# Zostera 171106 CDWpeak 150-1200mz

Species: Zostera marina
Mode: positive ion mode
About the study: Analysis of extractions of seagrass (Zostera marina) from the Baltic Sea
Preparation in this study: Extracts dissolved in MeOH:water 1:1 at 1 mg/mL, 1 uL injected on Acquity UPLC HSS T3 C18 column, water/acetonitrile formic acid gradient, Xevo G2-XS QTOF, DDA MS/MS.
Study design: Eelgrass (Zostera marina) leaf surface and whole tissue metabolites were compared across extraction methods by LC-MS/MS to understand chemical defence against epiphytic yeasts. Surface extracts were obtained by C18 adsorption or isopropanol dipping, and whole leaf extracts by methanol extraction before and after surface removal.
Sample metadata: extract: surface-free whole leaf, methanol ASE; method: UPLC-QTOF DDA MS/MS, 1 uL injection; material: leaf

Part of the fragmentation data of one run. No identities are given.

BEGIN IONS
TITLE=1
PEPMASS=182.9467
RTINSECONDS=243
182.141 7
182.185 7
182.195 22
182.983 100
182.996 15
183.094 13
183.111 15
183.133 14
183.182 9
183.195 7
END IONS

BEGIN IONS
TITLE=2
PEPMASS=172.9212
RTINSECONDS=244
154.087 4
154.965 4
154.973 4
155.074 4
156.049 3
157.097 3
158.002 100
158.950 4
159.012 4
159.069 2
END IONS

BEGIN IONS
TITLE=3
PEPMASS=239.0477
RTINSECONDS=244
155.006 4
155.975 7
156.009 35
157.009 5
159.971 5
183.933 4
199.003 5
199.931 8
200.001 100
201.006 15
END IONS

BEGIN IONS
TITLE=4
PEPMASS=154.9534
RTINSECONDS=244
153.963 6
153.994 57
154.016 11
154.078 6
154.121 11
154.985 58
154.994 100
155.070 13
155.084 31
155.131 17
END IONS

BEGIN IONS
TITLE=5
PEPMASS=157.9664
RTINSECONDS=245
154.150 100
END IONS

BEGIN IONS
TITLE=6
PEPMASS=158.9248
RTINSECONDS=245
153.187 100
END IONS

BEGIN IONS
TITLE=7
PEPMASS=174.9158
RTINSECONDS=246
154.047 6
157.999 96
158.006 100
158.959 25
170.808 5
END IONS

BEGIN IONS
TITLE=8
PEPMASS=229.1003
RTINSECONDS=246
186.955 48
186.987 19
188.049 20
189.937 100
189.970 86
189.981 36
190.934 32
190.983 16
191.961 28
191.972 24
END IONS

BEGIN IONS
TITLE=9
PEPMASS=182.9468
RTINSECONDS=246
154.003 48
163.053 35
165.041 100
166.076 30
172.115 49
END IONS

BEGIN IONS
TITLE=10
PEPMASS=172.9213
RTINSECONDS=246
151.986 2
158.004 100
158.094 2
159.093 3
170.816 2
END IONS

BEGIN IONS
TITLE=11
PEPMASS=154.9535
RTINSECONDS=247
153.064 100
END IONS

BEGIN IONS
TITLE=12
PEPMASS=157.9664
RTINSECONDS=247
156.076 100
END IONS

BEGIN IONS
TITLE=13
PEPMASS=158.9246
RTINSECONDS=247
157.081 100
END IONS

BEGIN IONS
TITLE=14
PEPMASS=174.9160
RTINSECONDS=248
154.989 17
156.186 4
157.996 37
158.003 74
158.043 100
158.148 7
160.048 4
161.093 60
161.105 26
162.099 5
END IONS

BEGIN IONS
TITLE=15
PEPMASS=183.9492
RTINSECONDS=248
153.961 5
154.993 19
158.042 100
158.927 3
159.970 4
160.944 3
161.088 8
161.096 13
166.050 4
167.047 12
END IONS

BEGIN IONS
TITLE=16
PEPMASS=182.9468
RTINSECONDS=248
154.977 33
155.087 45
157.044 41
157.805 26
158.042 100
165.079 28
179.128 26
END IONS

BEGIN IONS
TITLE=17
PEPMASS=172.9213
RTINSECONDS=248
153.957 5
154.021 3
154.994 4
155.089 3
155.961 7
156.018 4
158.004 100
158.956 8
158.998 6
159.012 13
END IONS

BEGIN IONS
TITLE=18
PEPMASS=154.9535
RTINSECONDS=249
154.000 15
154.046 3
154.069 4
154.084 3
154.095 4
154.123 9
154.159 3
154.990 100
155.074 3
155.147 3
END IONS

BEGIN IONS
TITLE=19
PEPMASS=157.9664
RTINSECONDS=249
154.067 86
155.147 100
END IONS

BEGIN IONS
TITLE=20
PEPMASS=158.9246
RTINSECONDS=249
157.998 34
158.006 26
158.096 100
158.953 3
158.965 4
159.009 2
159.081 5
159.103 19
159.119 4
159.164 2
END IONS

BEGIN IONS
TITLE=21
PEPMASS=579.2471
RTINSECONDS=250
205.125 83
226.020 68
247.151 88
271.936 88
300.195 81
402.149 68
444.873 100
489.060 85
524.024 73
563.276 76
END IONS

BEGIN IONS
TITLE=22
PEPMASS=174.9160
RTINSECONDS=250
149.989 4
152.912 3
158.002 100
158.036 3
158.958 7
158.966 2
159.007 2
160.035 3
161.094 7
164.042 3
END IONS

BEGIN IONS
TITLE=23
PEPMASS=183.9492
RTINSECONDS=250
152.988 57
158.045 62
167.013 92
167.125 100
168.061 55
178.995 67
END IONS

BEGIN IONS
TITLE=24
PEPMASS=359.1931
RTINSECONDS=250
171.100 11
172.100 14
222.974 8
233.192 45
251.201 85
280.230 41
308.224 35
309.233 11
326.231 100
327.235 21
END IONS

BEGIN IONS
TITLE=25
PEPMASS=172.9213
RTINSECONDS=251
149.974 4
154.061 4
155.058 7
156.082 5
156.179 4
157.996 35
158.003 100
159.003 4
165.075 4
169.151 5
END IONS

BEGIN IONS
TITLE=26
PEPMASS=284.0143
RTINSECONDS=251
184.162 8
184.172 28
225.018 36
226.022 7
243.029 100
244.038 5
244.998 6
245.031 8
247.094 5
270.245 28
END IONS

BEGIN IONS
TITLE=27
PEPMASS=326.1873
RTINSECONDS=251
225.019 14
233.193 12
243.030 100
244.037 18
245.032 10
246.861 22
251.201 20
269.210 10
285.101 9
285.166 14
END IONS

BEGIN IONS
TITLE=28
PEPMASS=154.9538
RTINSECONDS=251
153.960 7
153.994 9
154.077 7
154.118 7
154.154 8
154.162 5
154.964 5
154.991 100
155.087 9
155.124 15
END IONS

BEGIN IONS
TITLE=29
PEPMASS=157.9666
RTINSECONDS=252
155.182 100
END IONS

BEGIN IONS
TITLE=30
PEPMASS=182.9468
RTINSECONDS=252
151.067 91
153.090 44
155.093 100
159.967 70
160.909 49
165.918 68
178.997 58
END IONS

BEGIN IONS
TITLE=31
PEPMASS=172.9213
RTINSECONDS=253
158.003 100
158.965 2
158.993 2
159.005 3
END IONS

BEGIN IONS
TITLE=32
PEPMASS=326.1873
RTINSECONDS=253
213.120 11
226.876 15
243.032 19
245.800 9
246.866 100
266.884 10
267.895 13
285.100 39
285.112 13
285.166 24
END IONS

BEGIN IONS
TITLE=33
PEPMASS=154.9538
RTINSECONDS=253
153.995 13
154.007 6
154.071 4
154.081 8
154.117 4
154.157 6
154.989 100
155.049 5
155.127 15
155.137 5
END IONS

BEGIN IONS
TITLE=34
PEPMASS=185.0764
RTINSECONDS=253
184.122 10
184.169 100
184.209 1
185.114 13
185.171 10
END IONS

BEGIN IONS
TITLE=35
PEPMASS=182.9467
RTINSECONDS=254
151.981 100
153.013 57
154.002 91
155.086 100
167.013 62
END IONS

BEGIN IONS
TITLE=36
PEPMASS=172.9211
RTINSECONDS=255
154.973 2
155.085 3
155.976 3
157.083 3
158.002 100
158.961 6
159.002 9
161.098 3
END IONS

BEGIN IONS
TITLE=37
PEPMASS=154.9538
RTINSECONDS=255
153.883 4
153.956 7
153.997 23
154.065 4
154.123 8
154.163 5
154.988 100
155.090 9
155.127 15
155.148 5
END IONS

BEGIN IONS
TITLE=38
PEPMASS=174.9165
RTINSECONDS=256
154.976 6
157.996 35
158.007 100
158.964 7
159.010 12
159.102 4
END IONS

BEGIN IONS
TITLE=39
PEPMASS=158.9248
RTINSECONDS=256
157.079 100
END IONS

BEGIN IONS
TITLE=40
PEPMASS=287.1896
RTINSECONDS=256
170.152 23
184.165 100
184.175 74
204.991 16
206.918 35
206.936 21
245.081 15
247.922 19
249.109 19
268.981 21
END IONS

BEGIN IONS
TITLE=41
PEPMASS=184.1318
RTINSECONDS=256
158.965 93
159.048 93
165.101 100
178.983 69
END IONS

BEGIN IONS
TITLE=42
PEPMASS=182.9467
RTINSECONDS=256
151.081 100
153.961 42
154.955 42
154.991 58
155.112 64
161.071 63
164.035 51
165.054 56
END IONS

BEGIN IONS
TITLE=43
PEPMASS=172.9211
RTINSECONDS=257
153.029 3
153.050 2
156.146 2
156.975 3
158.003 100
158.956 6
158.964 4
159.008 4
159.096 6
159.110 4
END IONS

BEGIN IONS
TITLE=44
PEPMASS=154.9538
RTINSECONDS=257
149.983 100
END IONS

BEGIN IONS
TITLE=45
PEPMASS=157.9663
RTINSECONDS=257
157.074 1
157.085 6
157.100 3
157.107 2
157.131 1
158.002 62
158.055 2
158.070 3
158.096 100
158.153 8
END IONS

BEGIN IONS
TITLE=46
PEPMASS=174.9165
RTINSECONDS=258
150.976 3
154.979 4
158.003 100
158.089 3
158.963 9
159.011 3
159.104 6
161.053 3
162.103 4
END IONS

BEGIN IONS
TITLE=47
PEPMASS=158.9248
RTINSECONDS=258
158.002 77
158.095 100
158.155 3
158.959 6
158.984 6
159.007 6
159.092 15
159.106 12
159.117 4
159.125 4
END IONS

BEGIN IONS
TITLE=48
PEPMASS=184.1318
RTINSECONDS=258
166.076 76
168.983 100
END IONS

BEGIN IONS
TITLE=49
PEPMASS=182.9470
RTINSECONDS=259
150.976 96
155.085 100
169.098 100
END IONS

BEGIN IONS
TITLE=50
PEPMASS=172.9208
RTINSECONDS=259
155.010 5
156.924 4
157.085 4
158.003 100
158.054 3
158.109 7
158.951 3
159.012 4
159.097 3
END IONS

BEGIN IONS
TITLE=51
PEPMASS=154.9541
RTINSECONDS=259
153.960 3
153.999 8
154.047 3
154.056 6
154.075 3
154.107 5
154.159 4
154.970 3
154.990 100
155.084 6
END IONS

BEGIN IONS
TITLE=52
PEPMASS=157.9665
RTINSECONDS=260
156.963 1
156.997 2
157.047 1
157.081 6
157.097 3
157.108 2
158.002 63
158.043 3
158.096 100
158.156 6
END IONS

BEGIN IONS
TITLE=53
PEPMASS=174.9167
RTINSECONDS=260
151.932 3
155.982 3
158.002 100
158.964 8
159.075 3
159.084 3
159.102 5
159.110 5
160.086 5
165.105 3
END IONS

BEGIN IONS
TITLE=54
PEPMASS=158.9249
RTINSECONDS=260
155.007 95
157.086 100
END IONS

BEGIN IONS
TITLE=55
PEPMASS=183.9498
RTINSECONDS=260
152.987 41
154.969 55
155.081 42
167.011 100
167.148 65
178.046 47
END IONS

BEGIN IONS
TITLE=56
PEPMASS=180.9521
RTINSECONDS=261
163.039 100
165.058 98
165.985 37
174.070 26
END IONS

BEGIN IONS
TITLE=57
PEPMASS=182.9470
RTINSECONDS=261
151.077 65
155.097 93
160.975 100
166.086 80
167.014 83
END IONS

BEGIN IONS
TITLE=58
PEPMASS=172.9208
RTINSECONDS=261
150.009 4
154.967 4
155.089 10
157.994 19
158.004 100
158.102 4
159.085 4
159.105 5
161.081 4
170.974 4
END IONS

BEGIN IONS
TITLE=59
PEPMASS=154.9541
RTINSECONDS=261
153.977 4
153.995 9
154.062 3
154.157 8
154.968 5
154.990 100
155.069 3
155.086 3
155.092 3
155.106 10
END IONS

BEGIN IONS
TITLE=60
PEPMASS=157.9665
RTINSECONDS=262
157.007 1
157.047 2
157.066 1
157.086 11
157.108 2
158.002 61
158.061 17
158.071 4
158.096 100
158.153 6
END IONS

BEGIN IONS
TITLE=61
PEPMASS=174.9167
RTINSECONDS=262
153.947 4
155.086 2
158.003 100
158.962 4
159.006 3
159.109 4
159.116 8
160.087 3
161.036 6
164.103 2
END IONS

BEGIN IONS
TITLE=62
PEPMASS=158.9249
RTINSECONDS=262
158.004 43
158.060 3
158.096 100
158.156 2
158.960 5
159.004 2
159.081 10
159.100 11
159.109 9
159.120 1
END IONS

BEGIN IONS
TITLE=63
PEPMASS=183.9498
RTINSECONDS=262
151.096 59
152.084 35
155.042 66
155.086 100
167.080 49
END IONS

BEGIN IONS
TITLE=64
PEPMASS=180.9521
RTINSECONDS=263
151.907 49
155.047 89
155.094 49
163.031 100
178.996 75
END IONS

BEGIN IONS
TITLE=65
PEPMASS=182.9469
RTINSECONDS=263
155.040 93
155.049 100
165.924 60
166.054 57
167.012 94
END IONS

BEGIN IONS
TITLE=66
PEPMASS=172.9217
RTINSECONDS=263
154.989 3
155.074 3
155.092 4
158.002 100
158.011 18
158.042 3
158.956 3
158.962 6
159.070 3
END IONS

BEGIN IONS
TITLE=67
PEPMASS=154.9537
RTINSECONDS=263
153.961 7
154.002 15
154.076 14
154.147 4
154.989 100
155.045 11
155.064 13
155.093 16
155.106 5
155.123 8
END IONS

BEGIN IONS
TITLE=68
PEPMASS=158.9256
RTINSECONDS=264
154.990 86
156.075 100
157.062 90
END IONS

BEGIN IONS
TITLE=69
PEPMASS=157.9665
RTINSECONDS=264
157.083 11
157.102 6
157.166 1
157.174 3
158.003 42
158.028 2
158.058 1
158.096 100
158.168 1
158.188 4
END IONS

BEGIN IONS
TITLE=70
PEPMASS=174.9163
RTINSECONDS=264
150.098 3
153.053 3
155.008 4
155.969 5
158.001 100
158.093 6
158.967 3
159.007 6
160.053 3
160.094 6
END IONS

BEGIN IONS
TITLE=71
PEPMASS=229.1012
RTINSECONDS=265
172.985 26
186.954 74
187.982 26
189.925 25
189.934 56
189.942 56
189.971 100
190.994 73
191.008 37
191.969 55
END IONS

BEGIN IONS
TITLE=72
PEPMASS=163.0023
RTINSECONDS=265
158.961 71
161.029 100
END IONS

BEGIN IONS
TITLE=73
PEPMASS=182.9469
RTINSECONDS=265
155.085 88
158.955 81
167.015 77
172.863 81
178.989 100
END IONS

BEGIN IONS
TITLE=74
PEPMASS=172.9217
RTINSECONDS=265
154.967 5
156.969 3
158.002 100
158.093 4
158.953 8
159.103 4
159.130 6
END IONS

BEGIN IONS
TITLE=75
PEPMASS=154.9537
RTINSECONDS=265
153.961 13
153.996 19
154.071 5
154.987 100
154.996 23
155.050 7
155.072 5
155.087 17
155.103 8
155.109 7
END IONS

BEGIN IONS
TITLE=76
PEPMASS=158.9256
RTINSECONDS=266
156.083 100
157.091 71
END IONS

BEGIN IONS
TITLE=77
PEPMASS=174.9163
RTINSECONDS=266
157.009 7
158.002 100
158.950 4
158.960 6
159.063 6
166.834 4
END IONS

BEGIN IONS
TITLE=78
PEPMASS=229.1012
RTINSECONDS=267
157.967 23
186.956 100
188.050 23
188.979 25
189.930 45
189.939 55
189.967 89
189.976 67
190.993 28
191.967 61
END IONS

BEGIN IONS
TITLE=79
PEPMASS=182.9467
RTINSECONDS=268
155.042 79
159.970 65
162.043 100
165.920 50
166.948 48
167.015 78
167.072 50
169.034 59
END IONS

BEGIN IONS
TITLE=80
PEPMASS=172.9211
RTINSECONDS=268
155.088 3
155.152 4
158.001 100
159.005 5
159.094 3
END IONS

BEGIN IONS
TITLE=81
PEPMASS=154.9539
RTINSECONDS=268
153.959 4
153.996 14
154.076 7
154.088 4
154.118 7
154.157 7
154.991 100
155.076 7
155.089 9
155.122 9
END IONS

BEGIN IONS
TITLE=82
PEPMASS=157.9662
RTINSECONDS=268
157.022 1
157.048 2
157.085 5
157.098 5
157.133 1
157.971 1
158.002 48
158.036 1
158.096 100
158.183 1
END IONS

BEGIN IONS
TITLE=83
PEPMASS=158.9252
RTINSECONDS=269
158.001 42
158.096 100
158.141 2
158.154 5
158.165 2
158.965 2
159.003 1
159.098 19
159.113 6
159.125 2
END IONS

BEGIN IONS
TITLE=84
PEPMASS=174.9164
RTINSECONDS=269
156.017 4
156.104 2
158.003 100
158.098 4
158.955 5
158.963 5
159.103 2
161.056 2
172.006 2
END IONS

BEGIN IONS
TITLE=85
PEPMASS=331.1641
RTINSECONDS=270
168.875 70
210.830 96
224.949 75
237.167 55
246.984 100
291.050 67
292.122 55
292.877 54
293.036 93
293.063 90
END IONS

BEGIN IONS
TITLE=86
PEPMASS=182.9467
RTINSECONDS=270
154.099 100
155.083 82
165.922 69
167.980 72
168.017 67
178.990 63
END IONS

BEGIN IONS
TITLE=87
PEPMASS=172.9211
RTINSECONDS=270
152.997 4
154.058 6
155.977 4
157.090 5
158.001 100
158.010 21
158.096 7
159.013 8
END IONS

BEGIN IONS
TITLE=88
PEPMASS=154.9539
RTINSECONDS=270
153.069 100
END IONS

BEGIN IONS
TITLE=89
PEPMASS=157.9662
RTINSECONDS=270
157.046 1
157.059 1
157.083 3
157.091 3
157.107 3
157.131 1
158.000 29
158.008 15
158.096 100
158.150 5
END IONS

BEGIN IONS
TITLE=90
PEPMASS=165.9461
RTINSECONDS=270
155.974 100
END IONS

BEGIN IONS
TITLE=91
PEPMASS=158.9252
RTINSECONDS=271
149.989 100
END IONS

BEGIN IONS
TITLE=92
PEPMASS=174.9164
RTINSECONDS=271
155.965 4
157.100 9
157.999 100
158.008 66
158.069 5
158.961 3
END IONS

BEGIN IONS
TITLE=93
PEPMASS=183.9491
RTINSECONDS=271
165.092 57
166.025 100
END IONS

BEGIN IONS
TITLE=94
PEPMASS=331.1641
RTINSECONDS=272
225.144 29
244.044 64
248.857 51
249.862 36
250.852 100
288.986 33
290.980 50
291.126 41
293.022 39
293.142 41
END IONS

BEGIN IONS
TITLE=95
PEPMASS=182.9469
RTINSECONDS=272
150.973 100
153.050 64
154.083 84
165.064 91
165.918 84
165.982 98
169.056 68
END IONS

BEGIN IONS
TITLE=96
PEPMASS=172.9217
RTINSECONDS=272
154.981 4
155.977 3
156.017 3
156.974 3
158.001 100
158.094 5
158.960 3
158.967 4
END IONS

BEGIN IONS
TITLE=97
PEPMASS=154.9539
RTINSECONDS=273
153.993 9
154.003 7
154.073 3
154.078 2
154.130 3
154.160 2
154.990 100
155.085 4
155.110 7
155.125 3
END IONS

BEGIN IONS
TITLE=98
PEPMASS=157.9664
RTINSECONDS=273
156.969 2
157.047 1
157.060 1
157.082 3
157.091 2
157.103 7
157.111 3
158.003 49
158.096 100
158.152 4
END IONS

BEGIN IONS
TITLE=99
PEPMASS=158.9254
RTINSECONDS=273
155.117 100
END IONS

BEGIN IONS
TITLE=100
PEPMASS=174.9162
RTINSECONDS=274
149.982 3
154.038 3
155.988 3
157.184 6
158.003 100
158.959 9
159.107 3
161.094 3
END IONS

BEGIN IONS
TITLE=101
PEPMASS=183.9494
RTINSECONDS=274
151.077 87
159.083 46
164.028 46
182.141 100
END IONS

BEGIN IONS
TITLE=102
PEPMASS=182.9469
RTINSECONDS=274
151.002 43
153.999 71
155.008 46
165.052 43
167.143 100
170.093 29
END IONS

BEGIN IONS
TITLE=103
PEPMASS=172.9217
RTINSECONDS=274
154.077 3
154.997 4
156.066 3
157.980 3
158.003 100
158.964 5
159.010 3
159.083 3
159.102 5
167.077 3
END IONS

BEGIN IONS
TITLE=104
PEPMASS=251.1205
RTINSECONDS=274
170.997 43
172.001 63
190.935 41
190.947 47
191.072 47
209.013 54
211.056 62
211.066 100
213.070 92
214.116 43
END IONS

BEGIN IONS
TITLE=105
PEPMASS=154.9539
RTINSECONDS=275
154.000 12
154.019 4
154.083 5
154.095 4
154.967 8
154.988 100
155.088 36
155.128 10
END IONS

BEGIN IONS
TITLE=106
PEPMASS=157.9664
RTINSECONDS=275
156.081 100
END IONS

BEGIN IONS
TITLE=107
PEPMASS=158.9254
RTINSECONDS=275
156.034 100
END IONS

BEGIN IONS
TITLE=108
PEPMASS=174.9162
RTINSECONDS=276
158.001 100
158.008 26
158.043 2
159.009 3
159.113 3
160.086 3
160.097 3
160.112 2
END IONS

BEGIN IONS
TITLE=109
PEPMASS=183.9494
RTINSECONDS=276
153.960 95
153.977 63
158.955 66
160.116 76
164.039 71
167.011 100
176.942 85
END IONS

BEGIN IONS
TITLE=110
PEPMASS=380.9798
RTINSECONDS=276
301.071 100
302.074 13
303.078 2
END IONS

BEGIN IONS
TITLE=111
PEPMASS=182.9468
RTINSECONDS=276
151.972 82
165.056 97
165.984 100
END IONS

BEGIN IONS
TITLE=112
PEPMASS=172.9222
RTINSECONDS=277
156.108 3
158.000 100
158.952 4
159.006 5
159.105 3
160.103 3
164.054 4
END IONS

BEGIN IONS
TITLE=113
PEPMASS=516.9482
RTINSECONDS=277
282.183 11
354.989 32
355.986 17
370.981 19
370.997 13
371.994 26
396.018 100
412.015 10
434.948 42
475.974 13
END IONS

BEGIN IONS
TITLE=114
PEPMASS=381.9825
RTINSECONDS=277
301.071 100
302.073 14
302.085 4
303.088 3
END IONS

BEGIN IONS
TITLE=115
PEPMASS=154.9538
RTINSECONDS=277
153.992 3
154.002 10
154.139 4
154.163 6
154.963 6
154.990 100
155.041 3
155.086 5
155.097 4
155.158 4
END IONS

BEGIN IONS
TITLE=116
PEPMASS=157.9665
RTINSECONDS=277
156.077 100
END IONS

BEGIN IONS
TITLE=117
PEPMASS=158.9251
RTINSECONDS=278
154.992 100
END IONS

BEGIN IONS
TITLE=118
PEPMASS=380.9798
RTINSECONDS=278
301.071 100
302.078 14
END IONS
